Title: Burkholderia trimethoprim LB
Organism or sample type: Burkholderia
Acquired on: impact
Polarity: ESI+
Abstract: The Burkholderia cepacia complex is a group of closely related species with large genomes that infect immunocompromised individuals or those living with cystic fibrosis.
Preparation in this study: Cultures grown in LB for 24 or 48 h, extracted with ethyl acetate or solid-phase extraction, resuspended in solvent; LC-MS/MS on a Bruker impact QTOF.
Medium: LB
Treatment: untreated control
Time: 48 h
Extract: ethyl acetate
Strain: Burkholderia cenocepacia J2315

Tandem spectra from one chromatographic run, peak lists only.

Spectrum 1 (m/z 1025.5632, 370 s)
m/z: 1025.566, 827.429, 583.324, 828.430, 455.266, 245.113, 342.181, 584.329, 781.457, 486.271, 199.144, 355.161, 829.433, 472.292, 555.329, 782.462, 456.268, 653.403, 373.173, 427.270, 359.208, 682.390, 356.144, 343.186, 554.334, 585.332, 148.060, 296.195
Relative intensity: 100, 32, 23, 15, 12, 10, 9, 8, 8, 5, 4, 4, 4, 4, 4, 4, 3, 3, 3, 2, 2, 2, 2, 2, 2, 2, 2, 2

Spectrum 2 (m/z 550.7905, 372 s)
m/z: 230.113, 70.064, 136.075, 337.223, 183.149, 155.081, 235.144, 263.139, 217.133, 231.116, 245.128, 550.793, 252.134, 213.087, 419.726, 365.219, 133.060, 507.261
Relative intensity: 100, 26, 19, 14, 13, 13, 12, 11, 10, 10, 8, 8, 8, 7, 7, 6, 5, 4

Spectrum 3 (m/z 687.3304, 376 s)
m/z: 229.155, 687.331, 70.064, 440.252, 217.082, 212.103, 230.159, 288.118, 534.219, 183.149, 167.082, 189.088, 211.145
Relative intensity: 100, 53, 21, 17, 15, 13, 10, 10, 6, 6, 6, 6, 4

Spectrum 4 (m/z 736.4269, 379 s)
m/z: 213.123, 214.126, 736.430, 116.070, 569.763, 70.065, 312.190
Relative intensity: 100, 12, 12, 5, 5, 5, 5

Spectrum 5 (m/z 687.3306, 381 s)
m/z: 229.155, 687.333, 70.064, 217.082, 440.251, 212.103, 230.158, 288.119, 534.220, 167.081, 309.145, 189.088, 184.108, 185.093, 441.254, 619.272
Relative intensity: 100, 37, 23, 21, 20, 19, 13, 10, 9, 8, 6, 5, 5, 5, 4, 4

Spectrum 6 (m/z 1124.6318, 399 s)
m/z: 1124.635, 926.497, 927.501, 583.325, 781.460, 342.183, 344.182, 455.267, 584.325, 472.239, 782.464, 928.513, 199.144, 472.292, 653.403, 454.228, 555.332, 682.391, 296.198, 345.187, 486.271, 585.326
Relative intensity: 100, 32, 18, 16, 9, 8, 8, 6, 5, 4, 4, 3, 3, 3, 3, 2, 2, 2, 2, 2, 2, 1

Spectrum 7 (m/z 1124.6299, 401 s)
m/z: 1124.635, 926.497, 583.325, 927.502, 781.461, 344.181, 342.182, 455.267, 584.328, 782.465, 928.504, 472.242, 454.229, 653.405, 456.269, 682.395, 486.270, 555.331, 472.294, 296.196, 343.185, 199.144, 427.274, 585.328, 359.209, 345.184, 455.223, 683.393
Relative intensity: 100, 30, 21, 15, 12, 9, 8, 8, 7, 5, 4, 4, 4, 3, 3, 2, 2, 2, 2, 2, 2, 2, 2, 1, 1, 1, 1, 1

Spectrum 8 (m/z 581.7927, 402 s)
m/z: 581.794, 72.080, 171.149, 532.261, 70.064, 483.235, 532.760, 396.211, 199.144, 482.730
Relative intensity: 100, 15, 11, 6, 5, 5, 4, 4, 4, 4

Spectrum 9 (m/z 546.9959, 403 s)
m/z: 274.003, 231.992, 275.005, 275.998
Relative intensity: 100, 27, 14, 10

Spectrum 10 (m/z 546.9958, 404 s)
m/z: 274.002, 231.991, 275.005, 275.999
Relative intensity: 100, 31, 11, 8

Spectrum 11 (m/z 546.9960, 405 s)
m/z: 274.002, 231.991, 275.005, 275.998, 184.996, 198.004
Relative intensity: 100, 35, 11, 9, 5, 4

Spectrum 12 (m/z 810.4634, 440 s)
m/z: 360.193, 263.139, 810.464, 361.195, 200.139, 70.064
Relative intensity: 100, 27, 26, 24, 5, 5

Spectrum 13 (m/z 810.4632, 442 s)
m/z: 360.192, 810.461, 263.139, 361.195, 264.143, 200.140, 70.064
Relative intensity: 100, 27, 22, 19, 6, 6, 5

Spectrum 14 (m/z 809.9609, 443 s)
m/z: 360.192, 809.963, 361.196, 263.138, 229.156, 70.064
Relative intensity: 100, 28, 24, 21, 8, 6

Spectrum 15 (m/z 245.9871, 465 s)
m/z: 243.992, 195.989, 228.968, 245.988, 196.992, 194.980, 197.984, 166.986, 226.180, 167.993, 213.945, 229.971, 230.964
Relative intensity: 100, 75, 26, 24, 18, 15, 12, 10, 9, 7, 6, 4, 4

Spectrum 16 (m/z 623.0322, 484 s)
m/z: 623.031, 540.006, 477.988, 393.969, 302.972
Relative intensity: 100, 70, 42, 41, 35

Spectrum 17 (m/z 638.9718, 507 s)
m/z: 319.990, 277.980, 320.993, 321.987, 262.957, 278.982, 250.179, 279.976
Relative intensity: 100, 41, 14, 14, 9, 6, 6, 4

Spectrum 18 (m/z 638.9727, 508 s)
m/z: 319.990, 277.980, 320.993, 321.986, 262.957, 279.976, 278.983
Relative intensity: 100, 44, 14, 12, 10, 5, 5

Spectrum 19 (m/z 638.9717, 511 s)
m/z: 319.990, 277.979, 320.992, 321.986, 262.956, 279.975, 278.982
Relative intensity: 100, 36, 14, 13, 9, 5, 5

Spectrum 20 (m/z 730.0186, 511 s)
m/z: 411.037, 412.040, 413.034, 409.164
Relative intensity: 100, 18, 15, 5

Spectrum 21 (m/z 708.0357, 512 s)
m/z: 319.990, 389.054, 341.052, 329.034, 277.980, 371.044, 321.987, 320.993, 287.023, 281.030, 284.018, 267.986, 390.058, 283.009, 342.056, 285.007, 282.036, 323.040, 391.049, 262.956, 279.977
Relative intensity: 100, 45, 38, 32, 32, 26, 16, 14, 14, 13, 10, 10, 9, 8, 8, 7, 7, 7, 7, 5, 5

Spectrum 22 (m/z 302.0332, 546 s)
m/z: 302.034, 254.031, 206.027, 241.022, 239.007, 75.025, 207.033, 255.033, 226.000, 164.017
Relative intensity: 100, 59, 56, 15, 14, 12, 12, 8, 7, 5

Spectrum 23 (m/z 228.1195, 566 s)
m/z: 217.114, 208.108, 140.038, 158.047
Relative intensity: 100, 31, 26, 21

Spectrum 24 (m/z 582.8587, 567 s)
m/z: 395.232, 582.857, 395.735, 404.238, 404.739, 396.237, 405.241, 376.259
Relative intensity: 100, 63, 49, 46, 21, 10, 5, 4

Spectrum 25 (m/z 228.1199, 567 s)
m/z: 217.114, 208.108, 140.037, 158.047
Relative intensity: 100, 50, 33, 14

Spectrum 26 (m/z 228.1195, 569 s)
m/z: 217.113, 208.108, 140.037, 158.049
Relative intensity: 100, 35, 16, 14

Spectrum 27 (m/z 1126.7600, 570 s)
m/z: 376.259, 377.263, 751.510, 752.513
Relative intensity: 100, 22, 20, 10

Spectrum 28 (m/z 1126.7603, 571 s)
m/z: 376.260, 377.263, 751.510, 752.514
Relative intensity: 100, 23, 20, 9

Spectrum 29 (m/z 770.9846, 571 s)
m/z: 398.241, 395.233, 376.260, 582.858, 393.286, 399.244, 404.239, 583.360, 395.734, 377.263, 404.740
Relative intensity: 100, 21, 18, 12, 10, 10, 10, 9, 9, 7, 5

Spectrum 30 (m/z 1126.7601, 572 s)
m/z: 376.260, 377.263, 751.511, 752.514
Relative intensity: 100, 25, 21, 9
